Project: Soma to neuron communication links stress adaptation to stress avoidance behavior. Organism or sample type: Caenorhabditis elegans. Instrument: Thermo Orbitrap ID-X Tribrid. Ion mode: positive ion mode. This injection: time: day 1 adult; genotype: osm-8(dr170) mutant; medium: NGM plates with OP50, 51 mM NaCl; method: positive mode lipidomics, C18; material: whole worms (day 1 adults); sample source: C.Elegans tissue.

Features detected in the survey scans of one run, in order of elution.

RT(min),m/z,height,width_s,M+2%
20.43,939.820,5.3e5,8,-
20.43,873.694,4.9e5,6,-
20.43,1083.940,4.0e5,8,-
20.43,718.707,3.7e5,5,-
20.43,733.718,3.6e5,6,-
20.43,444.295,2.1e5,105,-
20.43,294.206,1.2e5,78,-
20.46,926.816,7.4e5,15,-
20.46,961.802,6.2e5,9,-
20.46,990.849,5.3e5,11,-
20.46,476.322,2.6e5,55,-
20.46,432.332,2.5e5,58,-
20.46,274.274,2.2e5,73,-
20.46,465.377,1.7e5,17,-
20.46,508.348,1.7e5,49,-
20.46,926.729,1.5e5,6,-
20.46,497.424,1.2e5,44,-
20.46,322.186,1.1e5,11,-
20.48,1099.971,5.1e5,8,-
20.48,1085.954,4.5e5,9,-
20.48,972.800,3.2e5,9,-
20.48,746.702,3.2e5,6,-
20.48,390.285,2.2e5,53,-
20.48,861.694,2.1e5,14,-
20.48,1016.864,1.9e5,9,-
20.48,344.243,1.7e5,225,-
20.48,257.138,1.2e5,20,-
20.51,912.792,8.1e5,9,-
20.51,689.680,7.5e5,5,-
20.51,953.836,6.3e5,11,-
20.51,974.817,4.9e5,6,-
20.51,754.692,4.7e5,8,-
20.51,887.709,4.4e5,6,-
20.51,986.817,3.0e5,11,-
20.54,682.671,4.5e5,6,-
20.54,732.722,3.5e5,6,-
20.54,752.749,3.4e5,11,-
20.54,532.348,1.3e5,44,-
20.54,524.343,1.2e5,49,-
20.56,964.833,8.0e5,8,-
20.56,899.710,2.5e5,8,-
20.56,420.295,2.1e5,61,-
20.56,532.385,1.3e5,29,-
20.59,849.694,4.0e5,12,-
20.59,404.300,1.5e5,41,-
20.59,764.784,1.2e5,11,-
20.59,283.154,1.1e5,8,-
20.59,416.337,1.0e5,82,-
20.59,453.398,9.6e4,34,-
20.61,913.725,4.8e5,6,-
20.61,450.306,3.0e5,47,-
20.61,838.784,2.1e5,9,-
20.61,564.374,1.5e5,43,-
20.61,766.581,1.4e5,50,-
20.64,992.864,1.0e6,11,-
20.64,811.679,5.5e5,8,-
20.64,838.697,5.2e5,14,-
20.64,863.709,4.2e5,8,-
20.64,875.711,3.5e5,8,-
20.64,700.627,2.9e5,5,-
20.64,504.353,2.3e5,14,-
20.64,376.269,2.2e5,15,-
20.64,518.332,2.1e5,18,-
20.64,1012.865,1.8e5,9,-
20.64,548.379,1.6e5,49,-
20.64,446.348,1.1e5,8,-
20.64,384.274,1.0e5,53,-
20.66,734.702,8.4e5,6,-
20.66,749.715,7.2e5,9,-
20.66,1004.864,3.3e5,8,-
20.66,1018.879,2.3e5,8,-
20.66,407.283,9.7e4,12,-
20.66,405.268,9.6e4,38,-
20.69,783.726,9.1e5,6,-
20.69,853.804,1.8e5,15,-
20.69,659.513,1.7e5,15,-
20.69,988.832,1.3e5,6,-
20.71,825.694,5.5e5,6,-
20.71,824.761,3.8e5,9,-
20.71,680.655,3.8e5,6,-
20.71,901.725,2.9e5,9,-
20.71,889.724,2.7e5,9,-
20.71,506.369,1.2e5,23,-
20.74,837.693,8.8e5,14,-
20.74,748.718,6.6e5,5,-
20.74,805.820,6.1e5,5,-
20.74,557.445,1.8e5,194,-
20.74,280.162,1.6e5,194,-
20.74,513.419,1.4e5,44,-
20.74,488.358,1.3e5,52,-
20.74,374.290,1.1e5,12,-
20.74,472.436,9.9e4,17,-
20.76,750.558,7.7e5,99,-
20.76,540.447,3.8e5,398,-
20.76,434.311,2.1e5,46,-
20.76,394.280,1.5e5,38,-
20.76,439.382,1.3e5,11,-
20.76,372.238,1.2e5,23,-
20.79,915.740,2.2e5,9,-
20.79,534.364,1.6e5,20,-
20.82,851.709,9.3e5,8,-
20.82,852.799,3.1e5,18,-
20.82,903.741,1.7e5,11,-
20.82,703.539,1.2e5,56,-
20.84,877.725,4.3e5,9,-
20.84,338.342,1.4e5,47,-
20.84,458.347,1.2e5,55,-
20.87,1006.879,8.4e5,9,-
20.87,1020.895,5.4e5,6,-
20.87,977.830,3.0e5,5,-
20.87,460.327,2.3e5,12,-
20.87,746.562,2.0e5,18,-
20.87,408.368,1.5e5,18,-
20.87,362.254,1.5e5,18,-
20.89,839.710,9.0e5,5,-
20.89,424.363,2.8e5,20,-
20.89,688.520,2.3e5,55,-
20.89,461.367,1.6e5,31,-
20.89,442.316,1.4e5,58,-
20.92,764.749,5.4e5,9,-
20.92,821.815,5.1e5,9,-
20.92,694.670,4.5e5,6,-
20.92,452.395,3.1e5,159,-
20.94,853.724,7.8e5,6,-
20.94,881.834,3.2e5,18,-
20.94,716.552,1.9e5,38,-
20.97,860.715,8.7e5,6,-
20.97,898.869,8.2e5,8,-
20.97,886.861,6.6e5,6,-
20.97,1008.893,6.0e5,9,-
20.97,778.765,3.2e5,6,-
21.00,865.725,8.5e5,12,-
21.00,575.503,3.8e5,8,-
21.02,879.741,8.8e5,8,-
21.02,1022.910,2.7e5,12,-
21.02,527.435,2.3e5,274,-
21.02,506.420,1.3e5,22,-
21.05,874.729,9.4e5,8,-
21.05,924.824,8.1e5,11,-
21.05,978.847,3.8e5,11,-
21.07,374.254,1.9e5,18,-
21.10,488.358,1.1e5,23,-
21.12,1010.910,7.8e5,8,-
21.12,867.741,7.5e5,8,-
21.12,1024.925,5.2e5,8,-
21.12,658.510,4.4e5,413,-
21.12,909.867,4.3e5,14,-
21.12,967.850,4.0e5,9,-
21.12,1023.913,2.3e5,14,-
21.15,881.756,6.5e5,9,-
21.15,496.421,4.1e5,392,-
21.15,584.473,3.5e5,326,-
21.15,870.790,2.2e5,11,-
21.15,464.322,1.7e5,17,-
21.15,541.450,1.5e5,48,-
21.15,766.581,1.4e5,44,-
21.15,577.518,1.4e5,11,-
21.17,893.755,6.9e5,12,-
21.17,601.472,1.7e5,51,-
21.20,952.856,9.8e5,8,-
21.20,746.563,2.0e5,66,-
21.20,315.231,1.4e5,28,-
21.22,907.772,7.9e5,8,-
21.22,896.805,7.4e5,8,-
21.22,468.389,4.5e5,167,-
21.22,438.379,4.4e5,176,-
21.22,617.550,1.3e5,11,-
21.22,416.301,1.2e5,24,-
21.22,261.149,1.1e5,314,-
21.22,673.529,9.6e4,56,-
21.25,910.822,8.2e5,8,-
21.25,526.431,7.0e5,400,-
21.25,512.416,5.3e5,358,-
21.25,858.790,1.6e5,15,-
21.25,645.498,1.6e5,14,-
21.28,923.880,4.3e5,15,-
21.28,1026.941,3.9e5,11,-
21.28,628.499,2.9e5,396,-
21.28,615.487,2.5e5,69,-
21.28,884.806,2.4e5,12,-
21.28,394.353,1.3e5,40,-
21.28,897.781,1.3e5,9,-
21.28,360.238,1.1e5,21,-
21.30,895.772,8.1e5,6,-
21.30,966.848,7.4e5,8,-
21.30,968.864,6.1e5,14,-
21.30,834.791,3.8e5,11,-
21.30,461.367,1.4e5,310,-
21.30,434.311,1.3e5,9,-
21.33,860.806,7.1e5,17,-
21.33,482.405,6.0e5,396,-
21.33,980.860,5.1e5,6,-
21.33,909.787,4.6e5,11,-
21.33,937.894,3.7e5,18,-
21.33,439.382,1.2e5,27,-
21.33,460.269,1.1e5,301,-
21.35,872.807,8.8e5,8,-
21.35,764.574,8.6e5,92,-
21.35,898.822,6.4e5,9,-
21.35,921.788,6.3e5,6,-
